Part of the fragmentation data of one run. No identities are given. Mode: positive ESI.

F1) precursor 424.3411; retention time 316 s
85.0253:46 / 97.0572:8 / 105.0699:6 / 109.1035:6 / 137.0203:6 / 144.1037:7 / 194.1324:8 / 217.1223:6 / 235.2421:8 / 340.2365:6 / 360.3110:6 / 365.2720:24 / 366.2751:7 / 424.3436:100

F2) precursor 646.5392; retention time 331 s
324.2898:25 / 346.2720:100 / 347.2764:20

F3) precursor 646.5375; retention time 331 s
306.2750:4 / 324.2901:67 / 325.2928:17 / 345.2425:6 / 346.2729:100 / 347.2728:24

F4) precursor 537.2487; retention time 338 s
361.1469:6 / 388.1693:8 / 390.1818:7 / 403.1931:21 / 404.1980:17 / 405.2014:23 / 406.2021:6 / 418.2138:8 / 419.2179:32 / 420.2276:7 / 463.2090:15 / 477.2311:13 / 478.2344:34 / 537.2512:100

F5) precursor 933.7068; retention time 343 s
337.2023:27 / 343.2221:19 / 355.2145:100 / 356.2149:24 / 373.2237:66 / 374.2265:13 / 635.4554:58 / 636.4586:15 / 637.4634:4

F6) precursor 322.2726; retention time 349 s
189.9905:5 / 220.0094:7 / 322.2742:100

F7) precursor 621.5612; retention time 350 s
321.2413:11 / 322.2725:100 / 322.3216:6 / 323.2773:15 / 324.2860:5

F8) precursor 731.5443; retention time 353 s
149.0109:4 / 337.2047:11 / 374.2579:53 / 374.7595:27 / 375.2611:8 / 377.2660:100 / 378.2692:22

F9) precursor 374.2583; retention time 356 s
93.0226:65 / 95.0839:83 / 109.0989:48 / 112.0309:76 / 131.0026:68 / 149.0051:49 / 197.1208:57 / 206.1230:48 / 236.0714:46 / 245.2170:83 / 319.1843:46 / 337.2097:100 / 356.1007:44 / 374.2582:54

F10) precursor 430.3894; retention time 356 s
311.2945:82 / 312.2986:12 / 428.3738:7 / 430.3899:100

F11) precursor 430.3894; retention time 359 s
85.0269:40 / 151.0779:5 / 311.2957:78 / 312.3019:12 / 369.3008:9 / 428.3729:100 / 430.3919:72

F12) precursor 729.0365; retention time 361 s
197.1163:5 / 319.1906:4 / 337.2029:16 / 355.2128:4 / 374.2561:45 / 374.7599:18 / 375.2599:5 / 377.2662:100 / 378.2708:16

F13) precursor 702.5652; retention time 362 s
348.2874:100 / 349.2924:24 / 377.2652:34 / 378.2716:8

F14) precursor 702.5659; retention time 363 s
348.2873:100 / 349.2917:22 / 377.2649:54 / 378.2732:8

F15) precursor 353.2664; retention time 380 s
81.0660:6 / 149.0124:10 / 267.1173:7 / 277.8522:5 / 331.2189:8 / 351.2321:6 / 353.2661:100

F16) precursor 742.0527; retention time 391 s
265.2547:86 / 339.2895:41 / 354.1954:53 / 355.1960:34 / 380.2839:41 / 381.2897:71 / 382.2898:27 / 383.7603:39 / 384.2639:53 / 385.2592:97 / 385.7631:65 / 386.2597:49 / 411.2139:25 / 413.2227:100

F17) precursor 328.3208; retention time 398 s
81.0629:2 / 85.1013:3 / 93.0694:2 / 95.0934:2 / 97.0992:2 / 98.0485:2 / 178.1281:3 / 195.1421:2 / 267.2755:2 / 268.2682:2 / 310.3111:15 / 311.3004:23 / 312.2978:7 / 328.3210:100

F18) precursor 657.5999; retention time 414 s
97.0997:12 / 109.0997:5 / 111.1140:9 / 125.0965:6 / 125.1295:7 / 135.1166:7 / 149.1331:5 / 247.2422:12 / 265.2523:20 / 311.2943:100 / 312.2979:24 / 313.3016:5 / 351.2795:7

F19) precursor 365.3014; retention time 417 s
350.2274:1 / 362.2603:2 / 362.7818:2 / 363.2854:34 / 365.3029:100

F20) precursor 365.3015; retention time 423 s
363.2870:64 / 365.3019:100

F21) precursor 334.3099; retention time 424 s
81.0329:13 / 95.0826:6 / 96.0499:8 / 105.0685:5 / 124.0821:5 / 128.0617:4 / 142.1222:5 / 151.1432:4 / 276.8812:4 / 278.2331:6 / 334.3110:100

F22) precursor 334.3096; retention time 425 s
79.0517:12 / 81.0616:10 / 93.0684:16 / 95.0845:11 / 109.1030:11 / 123.1099:10 / 126.0876:8 / 128.1071:8 / 135.0774:9 / 149.0572:10 / 204.1132:9 / 232.0790:7 / 332.1657:8 / 334.3116:100

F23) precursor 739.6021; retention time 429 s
109.0984:6 / 123.0345:6 / 175.1451:5 / 195.0982:7 / 307.3033:10 / 346.2019:7 / 381.2965:100 / 382.3022:35 / 383.3043:12 / 396.2298:5 / 463.1779:6 / 528.2433:6 / 698.5021:6 / 737.5651:5

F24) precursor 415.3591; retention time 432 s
123.0800:11 / 129.0684:4 / 145.0560:4 / 151.0738:100 / 159.1153:4 / 176.0825:4 / 177.0891:6 / 191.1071:24 / 198.1338:5 / 219.1392:8 / 415.3579:5

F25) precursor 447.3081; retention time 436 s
95.0856:2 / 123.0414:2 / 135.9681:2 / 151.1198:2 / 165.0918:2 / 174.9675:2 / 180.0845:2 / 257.1935:2 / 281.0782:2 / 282.1223:3 / 303.2447:2 / 325.2401:2 / 388.1494:2 / 447.3083:100

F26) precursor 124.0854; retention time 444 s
123.0919:14 / 123.7368:6 / 124.0861:100 / 124.1364:6 / 124.4812:5

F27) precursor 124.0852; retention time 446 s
83.0587:13 / 96.0797:6 / 97.0073:8 / 124.0853:100

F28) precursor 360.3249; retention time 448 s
86.0659:7 / 95.0835:4 / 105.0776:10 / 112.1184:6 / 115.0702:3 / 122.0942:34 / 133.0637:7 / 174.9955:8 / 296.9200:4 / 358.1969:5 / 360.3267:100

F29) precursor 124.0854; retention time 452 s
107.0606:5 / 124.0868:100

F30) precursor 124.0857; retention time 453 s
95.0466:3 / 96.9771:9 / 124.0847:100

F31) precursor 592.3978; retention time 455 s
123.0771:6 / 150.0672:11 / 151.0732:100 / 152.0789:8 / 175.0724:5 / 191.1069:11 / 217.0867:7 / 228.1204:6 / 273.1571:7 / 289.1492:6 / 301.1548:37 / 302.1604:17 / 416.3675:89 / 417.3667:24

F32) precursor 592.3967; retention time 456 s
150.0686:6 / 151.0742:53 / 152.0815:12 / 175.0754:6 / 191.1053:7 / 217.0896:5 / 289.1461:5 / 301.1537:27 / 302.1561:9 / 416.3651:100 / 417.3712:26 / 418.3753:8 / 482.3756:8 / 589.3016:4

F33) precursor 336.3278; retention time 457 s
100.9176:1 / 107.9720:2 / 126.0898:1 / 128.1023:1 / 173.1335:1 / 189.0075:1 / 189.9833:1 / 205.0854:1 / 210.1705:1 / 267.2695:1 / 280.2404:2 / 304.0220:1 / 334.1978:1 / 336.3261:100

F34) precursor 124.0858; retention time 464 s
107.0546:4 / 124.0862:100

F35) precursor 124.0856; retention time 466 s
84.0430:3 / 124.0864:100

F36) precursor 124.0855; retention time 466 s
80.0494:5 / 83.0612:3 / 107.0554:7 / 124.0851:100

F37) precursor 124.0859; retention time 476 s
94.0298:5 / 124.0850:100

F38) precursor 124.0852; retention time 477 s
82.0763:8 / 94.0493:8 / 107.0593:8 / 124.0851:100

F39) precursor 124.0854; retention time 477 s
122.7997:2 / 123.0909:13 / 123.3872:2 / 124.0382:11 / 124.0860:100

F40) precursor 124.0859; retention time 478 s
83.0591:14 / 107.0595:5 / 124.0865:100

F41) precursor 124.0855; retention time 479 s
80.0440:5 / 124.0851:100

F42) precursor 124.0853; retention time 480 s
82.0633:8 / 107.0463:3 / 124.0870:100

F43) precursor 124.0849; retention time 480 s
123.0891:6 / 124.0403:7 / 124.0856:100 / 124.4120:2

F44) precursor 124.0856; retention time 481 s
123.0821:17 / 124.0338:15 / 124.0851:100

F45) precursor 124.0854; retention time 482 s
81.0686:8 / 83.0601:5 / 84.0500:13 / 124.0859:100

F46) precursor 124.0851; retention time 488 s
83.0576:21 / 124.0853:100

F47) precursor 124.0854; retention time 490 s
83.0613:9 / 112.0087:6 / 124.0841:100

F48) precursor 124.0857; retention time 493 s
83.0574:2 / 96.0389:2 / 124.0858:100

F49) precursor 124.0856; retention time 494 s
83.0573:17 / 84.0441:6 / 124.0854:100

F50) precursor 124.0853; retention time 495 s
83.0582:3 / 124.0861:100

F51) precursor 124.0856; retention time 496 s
81.0662:3 / 83.0606:12 / 124.0863:100

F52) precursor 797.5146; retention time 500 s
95.0871:3 / 109.1031:3 / 121.1018:4 / 147.0774:3 / 335.2575:3 / 519.2913:13 / 520.2921:6 / 522.3188:3 / 538.5150:23 / 539.5190:6 / 540.5297:3 / 696.5474:3 / 793.5972:3 / 797.5134:100

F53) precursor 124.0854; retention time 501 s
83.0591:12 / 96.0796:5 / 124.0859:100

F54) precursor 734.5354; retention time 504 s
134.0000:5 / 238.1468:7 / 255.2406:7 / 317.1870:5 / 339.2568:8 / 341.1579:7 / 379.2740:7 / 415.2980:7 / 436.2906:6 / 454.2940:57 / 455.2941:14 / 593.4966:5 / 732.5428:5 / 734.5309:100

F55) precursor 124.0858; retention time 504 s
123.0860:15 / 123.9664:3 / 124.0435:4 / 124.0856:100

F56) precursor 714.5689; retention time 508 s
76.0384:6 / 201.1631:4 / 264.2683:13 / 321.2564:7 / 339.2661:11 / 414.2999:100 / 415.3058:20 / 536.5065:7 / 537.5083:5 / 698.5571:6

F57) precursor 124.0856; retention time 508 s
80.0489:4 / 107.0614:12 / 124.0858:100

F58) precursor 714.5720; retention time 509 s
95.0828:9 / 149.1284:6 / 158.0807:7 / 161.1297:8 / 173.1286:6 / 175.1456:5 / 264.2729:5 / 339.2642:10 / 414.3011:100 / 415.3066:35 / 416.3084:4 / 518.4829:8 / 698.5827:6

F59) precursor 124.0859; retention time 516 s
107.0583:9 / 124.0854:100

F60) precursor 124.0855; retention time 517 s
83.0511:6 / 124.0854:100

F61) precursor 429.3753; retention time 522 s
111.0786:10 / 135.0880:10 / 137.0944:17 / 163.1123:31 / 165.0917:89 / 167.0600:13 / 177.0870:17 / 200.1222:12 / 219.1405:20 / 261.1780:10 / 261.1998:10 / 371.3346:13 / 373.3142:12 / 429.3769:100

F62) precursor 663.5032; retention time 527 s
185.0547:2 / 318.2230:3 / 334.2438:11 / 335.2481:2 / 348.2076:2 / 351.7756:2 / 403.2752:2 / 421.2773:12 / 447.3695:3 / 553.3317:2 / 558.4633:5 / 576.4727:8 / 577.4726:5 / 663.4985:100

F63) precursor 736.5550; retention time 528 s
95.0907:4 / 98.0238:11 / 126.0792:3 / 154.0612:4 / 414.2961:4 / 414.3258:4 / 436.2834:10 / 454.3000:68 / 455.2969:21 / 456.2891:7 / 595.7436:4 / 679.4936:5 / 734.6113:5 / 736.5606:100

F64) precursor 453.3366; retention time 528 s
123.0364:4 / 187.0371:100 / 205.0519:15 / 453.3371:52

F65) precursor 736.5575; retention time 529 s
98.0201:5 / 109.1020:4 / 158.0784:3 / 300.1734:3 / 309.2778:3 / 332.2225:4 / 379.2699:4 / 415.3047:8 / 416.2858:3 / 436.2877:9 / 454.3032:41 / 455.3037:17 / 458.6950:3 / 736.5551:100

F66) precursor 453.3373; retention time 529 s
187.0381:77 / 188.0414:5 / 205.0468:9 / 453.3405:100

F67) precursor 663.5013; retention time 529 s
110.0219:3 / 128.0323:3 / 167.0427:4 / 283.2718:2 / 334.2377:5 / 359.2698:3 / 403.2609:2 / 421.2710:20 / 422.2726:4 / 558.4501:2 / 576.4638:13 / 577.4581:2 / 645.4911:2 / 663.5003:100

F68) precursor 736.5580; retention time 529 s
97.0863:8 / 147.1119:9 / 149.0786:8 / 198.1274:8 / 237.1118:9 / 379.2871:11 / 384.1261:9 / 414.2990:16 / 415.3139:9 / 436.2896:14 / 454.2996:83 / 455.3057:10 / 477.2656:8 / 736.5637:100

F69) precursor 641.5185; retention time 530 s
106.0494:31 / 145.0618:28 / 237.2232:38 / 266.2510:16 / 294.2459:100 / 295.2505:22 / 312.2560:30 / 313.2601:12 / 330.2686:18 / 381.2794:38 / 399.2900:47 / 417.3027:8 / 623.5117:19 / 624.5061:11

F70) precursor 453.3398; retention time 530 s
187.0377:100 / 188.0404:15 / 190.0866:4 / 191.0898:5 / 205.0475:11 / 453.3389:75

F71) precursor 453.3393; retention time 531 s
187.0381:98 / 188.0424:10 / 205.0473:6 / 453.3390:100

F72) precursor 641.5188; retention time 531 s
106.0501:55 / 145.0612:44 / 237.2230:68 / 266.2484:41 / 267.2509:13 / 294.2449:100 / 295.2489:28 / 312.2560:42 / 330.2681:26 / 381.2837:25 / 399.2950:39 / 400.2896:14 / 417.3003:12 / 623.5141:20

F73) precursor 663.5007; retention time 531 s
128.0323:8 / 334.2393:4 / 359.2743:1 / 403.2659:3 / 421.2739:10 / 422.2752:5 / 558.4593:2 / 576.4695:11 / 577.4657:7 / 578.4714:2 / 591.3394:2 / 602.5038:2 / 645.5446:1 / 663.5004:100

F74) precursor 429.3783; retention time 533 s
85.0947:5 / 151.0755:8 / 163.1131:18 / 164.1226:6 / 165.0912:65 / 166.0959:9 / 167.0739:19 / 203.1067:10 / 205.1265:6 / 207.1023:10 / 219.1387:5 / 275.2067:5 / 317.2531:12 / 429.3774:100

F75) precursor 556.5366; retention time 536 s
97.1006:5 / 252.2704:13 / 270.2814:30 / 271.2839:7 / 288.2917:7 / 520.5152:17 / 521.5128:6 / 538.5267:100 / 539.5286:35 / 540.5348:5 / 556.5356:71

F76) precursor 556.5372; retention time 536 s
240.2735:4 / 252.2698:10 / 268.2637:4 / 270.2808:25 / 288.2911:7 / 520.5172:19 / 521.5212:6 / 538.5262:100 / 539.5278:41 / 540.5284:5 / 556.5361:70

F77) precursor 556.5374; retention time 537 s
252.2719:11 / 270.2815:26 / 271.2841:5 / 288.2915:7 / 520.5120:19 / 521.5164:5 / 538.5267:100 / 539.5322:31 / 556.5364:52

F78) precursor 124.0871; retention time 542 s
83.0620:10 / 124.0875:100

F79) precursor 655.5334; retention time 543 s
106.0509:27 / 145.0635:17 / 233.2300:7 / 251.2405:18 / 280.2679:20 / 308.2636:100 / 309.2659:21 / 326.2747:31 / 327.2734:8 / 330.2708:14 / 395.2960:25 / 413.3065:43 / 637.5286:22 / 638.5221:7

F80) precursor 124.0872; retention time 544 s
83.0616:12 / 124.0860:100

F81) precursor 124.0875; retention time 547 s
83.0606:7 / 84.0570:4 / 97.0791:2 / 124.0876:100

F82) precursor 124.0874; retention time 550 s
83.0616:6 / 107.0634:2 / 124.0877:100

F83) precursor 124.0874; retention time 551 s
83.0627:9 / 84.0403:4 / 107.0683:2 / 124.0875:100

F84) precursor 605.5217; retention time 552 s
107.0848:2 / 147.1206:2 / 268.1926:1 / 321.2491:2 / 323.2453:1 / 362.3304:1 / 445.3651:1 / 602.4703:2 / 602.5066:6 / 602.6013:1 / 603.4211:3 / 603.4984:15 / 603.6669:1 / 605.5184:100

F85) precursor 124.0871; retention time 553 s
107.0591:4 / 124.0867:100

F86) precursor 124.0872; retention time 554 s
83.0653:11 / 84.0571:8 / 124.0861:100

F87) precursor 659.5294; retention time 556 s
95.0842:5 / 109.1035:5 / 135.1188:4 / 144.0966:6 / 147.1190:4 / 163.1494:4 / 213.1063:4 / 264.2758:4 / 419.2973:5 / 592.5363:8 / 640.5803:4 / 657.3614:5 / 657.5275:9 / 659.5286:100

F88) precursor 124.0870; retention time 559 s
107.0611:8 / 124.0873:100

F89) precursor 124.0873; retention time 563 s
83.0600:2 / 124.0866:100

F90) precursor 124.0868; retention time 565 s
83.0598:3 / 124.0873:100

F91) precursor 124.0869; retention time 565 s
107.0511:3 / 124.0875:100

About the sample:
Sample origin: Homo sapiens
Acquired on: maXis
Method: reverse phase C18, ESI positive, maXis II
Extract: methanol-water (1:1)
Material: feces
Clinical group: liver cirrhosis
Project: twin study
Tags: fecal, NAFLD, twins
Repository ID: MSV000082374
